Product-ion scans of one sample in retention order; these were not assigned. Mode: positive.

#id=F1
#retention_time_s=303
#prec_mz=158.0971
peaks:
55.935(100) 78.998(157) 97.008(618) 106.993(453) 125.003(1000) 130.008(71)
141.018(47) 148.019(73) 158.097(645)

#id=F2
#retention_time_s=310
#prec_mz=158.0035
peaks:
55.935(56) 78.998(142) 97.008(614) 106.993(449) 125.003(1000) 130.008(77)
148.019(93)

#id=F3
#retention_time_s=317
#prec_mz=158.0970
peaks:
55.935(67) 78.998(159) 97.008(661) 106.993(472) 120.024(51) 125.003(1000)
130.008(73) 148.019(101) 158.097(646)

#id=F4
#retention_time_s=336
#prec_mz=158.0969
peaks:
55.935(72) 78.998(135) 97.008(693) 106.993(476) 120.024(62) 125.003(1000)
130.008(75) 141.018(67) 148.019(151) 158.097(821)

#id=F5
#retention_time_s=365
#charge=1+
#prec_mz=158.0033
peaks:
55.935(45) 78.998(168) 97.008(639) 106.993(475) 120.024(63) 125.003(1000)
130.009(93) 148.019(135)

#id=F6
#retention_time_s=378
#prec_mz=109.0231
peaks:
67.055(1000) 82.066(601)

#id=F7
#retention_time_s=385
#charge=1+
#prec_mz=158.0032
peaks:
55.935(42) 78.998(154) 97.008(654) 106.993(473) 120.024(73) 125.003(1000)
130.008(112) 148.019(151)

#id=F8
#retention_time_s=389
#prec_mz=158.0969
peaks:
55.935(43) 78.998(136) 97.008(718) 106.993(410) 120.024(83) 125.003(1000)
130.008(78) 141.019(56) 148.019(152) 158.097(807)

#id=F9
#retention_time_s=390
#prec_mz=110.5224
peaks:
53.926(405) 72.938(1000) 87.005(593)

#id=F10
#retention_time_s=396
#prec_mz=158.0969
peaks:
55.935(61) 78.998(185) 97.008(742) 106.993(477) 120.024(81) 125.003(1000)
130.009(113) 141.019(66) 148.019(141) 158.097(881)

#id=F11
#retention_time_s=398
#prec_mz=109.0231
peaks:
62.016(426) 67.055(1000) 68.050(834)

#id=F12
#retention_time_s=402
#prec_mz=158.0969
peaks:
78.998(193) 97.008(611) 106.993(479) 120.024(87) 125.003(1000) 130.008(103)
141.018(65) 148.019(141) 158.097(861)

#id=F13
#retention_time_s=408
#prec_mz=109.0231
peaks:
51.936(447) 67.055(1000) 67.895(324) 68.050(591) 72.938(374) 81.071(565)

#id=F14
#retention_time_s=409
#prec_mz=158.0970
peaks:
55.935(49) 78.998(165) 97.008(654) 106.993(471) 112.076(45) 120.024(65)
125.003(1000) 130.008(112) 141.019(58) 148.019(175) 158.097(883)

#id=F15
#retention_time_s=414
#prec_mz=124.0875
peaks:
56.941(97) 68.051(112) 96.045(252) 112.040(484) 124.088(1000)

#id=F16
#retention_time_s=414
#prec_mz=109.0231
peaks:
51.475(771) 51.677(837) 51.769(726) 53.877(769) 72.938(805) 87.480(736)
97.477(1000)

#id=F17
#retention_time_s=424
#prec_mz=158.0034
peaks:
55.935(52) 78.998(204) 97.008(771) 106.993(528) 112.076(41) 120.024(75)
125.003(1000) 130.008(118) 148.019(163) 158.004(46)

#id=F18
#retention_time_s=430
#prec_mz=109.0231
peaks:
67.055(1000) 68.051(686) 72.938(778)

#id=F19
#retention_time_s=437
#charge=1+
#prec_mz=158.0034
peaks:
78.998(161) 97.008(643) 106.993(436) 120.024(60) 125.003(1000) 130.009(102)
148.019(130)

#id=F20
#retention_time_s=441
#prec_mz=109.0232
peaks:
57.065(407) 67.055(1000) 68.050(468) 72.938(406) 81.071(511) 90.948(355)

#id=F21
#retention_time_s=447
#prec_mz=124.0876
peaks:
67.895(77) 96.045(259) 112.040(613) 117.114(95) 124.087(1000)

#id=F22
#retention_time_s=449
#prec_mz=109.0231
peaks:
67.055(1000) 72.938(608) 79.966(494)

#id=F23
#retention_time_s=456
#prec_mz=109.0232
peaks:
67.055(1000) 68.051(572) 72.938(451)

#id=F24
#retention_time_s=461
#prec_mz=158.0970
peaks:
55.935(63) 78.998(162) 97.008(636) 106.993(501) 120.024(72) 125.003(980)
130.008(139) 141.019(75) 148.019(180) 158.097(1000)

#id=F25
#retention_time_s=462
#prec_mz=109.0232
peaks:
54.046(125) 67.055(1000) 81.071(292) 105.037(132)

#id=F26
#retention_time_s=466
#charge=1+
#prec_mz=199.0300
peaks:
55.935(117) 74.097(270) 78.998(153) 97.008(358) 100.077(46) 106.993(625)
125.003(1000) 128.951(68) 130.008(102) 146.962(41) 148.019(97) 158.003(585)
158.962(42) 176.014(235)

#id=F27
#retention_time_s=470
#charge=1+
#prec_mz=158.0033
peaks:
55.935(46) 78.998(146) 97.008(610) 106.993(460) 120.024(78) 125.003(1000)
130.008(129) 148.019(152)

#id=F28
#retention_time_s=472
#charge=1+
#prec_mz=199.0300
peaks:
55.935(140) 74.097(285) 78.998(140) 97.008(398) 100.076(49) 106.993(618)
120.024(49) 125.003(1000) 128.951(67) 130.009(85) 148.019(94) 158.003(533)
158.962(49) 176.014(231)

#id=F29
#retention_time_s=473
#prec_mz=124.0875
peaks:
53.998(96) 96.045(224) 112.040(576) 124.088(1000)

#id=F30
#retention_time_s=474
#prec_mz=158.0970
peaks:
55.935(65) 78.998(171) 97.008(712) 106.993(429) 120.024(83) 125.003(1000)
130.008(120) 141.019(77) 148.019(153) 158.097(950)

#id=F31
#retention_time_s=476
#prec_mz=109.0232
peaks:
67.055(1000) 68.050(628) 87.005(573) 106.085(439)

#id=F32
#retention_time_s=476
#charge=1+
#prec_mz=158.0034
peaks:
78.998(144) 97.008(684) 106.993(430) 120.024(97) 125.003(1000) 130.009(119)
141.019(47) 148.019(167)

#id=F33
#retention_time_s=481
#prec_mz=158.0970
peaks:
55.935(62) 78.998(176) 97.008(678) 106.993(490) 120.024(66) 125.003(988)
130.008(122) 141.019(54) 148.019(168) 158.097(1000)

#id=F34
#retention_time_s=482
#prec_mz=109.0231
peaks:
67.055(1000) 68.050(567) 72.938(725)

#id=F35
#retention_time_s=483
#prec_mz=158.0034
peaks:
55.935(69) 78.998(170) 97.008(752) 106.993(547) 120.024(105) 125.003(1000)
130.009(134) 141.019(49) 148.019(171)

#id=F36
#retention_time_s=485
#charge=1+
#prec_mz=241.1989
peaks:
54.045(47) 75.027(480) 93.037(1000) 116.053(146) 130.880(51) 241.199(277)

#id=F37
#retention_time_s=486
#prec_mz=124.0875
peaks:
51.052(79) 57.072(80) 96.045(178) 112.040(317) 124.087(1000)

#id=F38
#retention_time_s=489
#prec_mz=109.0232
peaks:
50.000(329) 51.046(337) 67.055(1000) 68.051(578)

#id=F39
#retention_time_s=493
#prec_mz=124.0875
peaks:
83.994(81) 96.045(91) 112.040(412) 124.087(1000)

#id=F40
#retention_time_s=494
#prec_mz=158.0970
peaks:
55.935(68) 78.998(157) 97.008(594) 106.993(452) 117.960(38) 120.024(76)
125.003(937) 130.009(129) 141.019(66) 148.019(124) 158.097(1000)

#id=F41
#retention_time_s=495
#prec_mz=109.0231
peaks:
55.032(422) 57.980(522) 67.055(979) 68.051(1000) 72.938(824) 81.071(470)

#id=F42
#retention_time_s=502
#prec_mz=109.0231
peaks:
67.055(865) 68.050(1000) 72.938(591) 81.071(486) 97.074(553)

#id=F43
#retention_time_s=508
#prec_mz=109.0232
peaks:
50.927(331) 67.055(1000) 68.050(840) 72.938(551) 84.064(344) 90.948(495)

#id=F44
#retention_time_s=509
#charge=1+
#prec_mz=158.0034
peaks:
78.998(164) 97.008(656) 106.993(435) 120.024(87) 125.003(1000) 130.008(142)
141.019(48) 148.019(158) 158.004(47)

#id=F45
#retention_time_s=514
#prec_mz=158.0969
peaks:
55.935(67) 78.998(168) 97.008(749) 106.993(485) 120.024(70) 125.003(1000)
130.008(142) 141.018(47) 148.019(174) 158.097(983)

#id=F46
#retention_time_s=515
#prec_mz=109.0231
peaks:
67.055(1000) 72.938(783) 87.005(501)

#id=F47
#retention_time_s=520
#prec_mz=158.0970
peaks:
55.935(64) 78.998(192) 97.008(668) 106.993(475) 120.024(87) 125.003(1000)
130.009(121) 141.019(73) 148.019(195) 158.097(976)

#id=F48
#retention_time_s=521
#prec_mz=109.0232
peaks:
50.010(409) 56.988(414) 67.055(1000) 68.050(986) 72.938(810) 87.005(504)
102.926(361)

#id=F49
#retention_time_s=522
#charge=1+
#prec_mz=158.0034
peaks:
55.935(50) 78.998(181) 97.008(708) 106.993(477) 120.024(87) 125.003(1000)
130.008(132) 141.018(44) 148.019(163) 158.003(48)

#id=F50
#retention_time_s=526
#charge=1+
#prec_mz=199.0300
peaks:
55.935(170) 74.097(323) 78.998(169) 97.008(350) 100.076(47) 106.993(596)
125.003(1000) 128.951(133) 130.009(91) 135.946(43) 148.018(86) 158.003(577)
158.962(41) 176.014(239)

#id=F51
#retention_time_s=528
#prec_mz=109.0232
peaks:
67.055(1000) 68.050(828) 72.938(504) 78.000(407)

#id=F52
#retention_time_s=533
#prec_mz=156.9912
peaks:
74.938(521) 92.949(148) 97.008(214) 97.065(79) 106.993(146) 115.965(1000)
125.003(275) 133.975(234) 139.075(66) 141.153(58) 156.991(172)

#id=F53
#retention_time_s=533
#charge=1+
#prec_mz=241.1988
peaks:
75.027(420) 93.037(1000) 116.053(210) 200.201(77) 241.199(274)

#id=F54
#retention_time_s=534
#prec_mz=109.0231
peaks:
67.055(570) 68.050(699) 71.941(657) 72.938(1000) 76.048(416) 87.005(445)

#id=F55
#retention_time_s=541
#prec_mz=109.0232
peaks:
61.960(412) 67.055(954) 68.050(1000) 72.938(443) 74.061(378) 88.985(427)

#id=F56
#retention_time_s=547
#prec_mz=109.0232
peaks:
67.055(724) 68.050(837) 70.943(799) 72.938(1000)

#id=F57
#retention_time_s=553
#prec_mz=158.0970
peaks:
55.935(74) 78.998(166) 97.008(611) 106.993(372) 112.076(39) 120.024(97)
125.003(896) 130.008(107) 141.018(85) 148.019(159) 158.097(1000)

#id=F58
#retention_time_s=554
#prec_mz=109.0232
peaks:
67.055(1000) 68.050(662) 72.938(452) 81.071(508) 96.107(366)

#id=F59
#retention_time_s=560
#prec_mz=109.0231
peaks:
55.935(604) 67.055(916) 68.051(773) 72.938(861) 90.949(1000) 94.997(656)

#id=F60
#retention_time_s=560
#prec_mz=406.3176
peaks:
51.061(35) 60.082(435) 96.003(40) 137.009(45) 153.004(82) 155.020(122)
171.015(566) 194.031(68) 399.087(42) 406.318(1000)

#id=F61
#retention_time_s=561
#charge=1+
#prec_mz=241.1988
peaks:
75.027(348) 93.037(1000) 116.053(217) 241.199(293)

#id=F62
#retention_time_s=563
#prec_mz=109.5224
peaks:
72.938(1000) 80.827(780) 94.047(730)

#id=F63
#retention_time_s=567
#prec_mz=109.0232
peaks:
64.890(344) 67.055(698) 68.050(1000) 72.938(495)

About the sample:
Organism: Mus musculus domesticus
MS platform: Q Exactive
Sample: material: serum
Study: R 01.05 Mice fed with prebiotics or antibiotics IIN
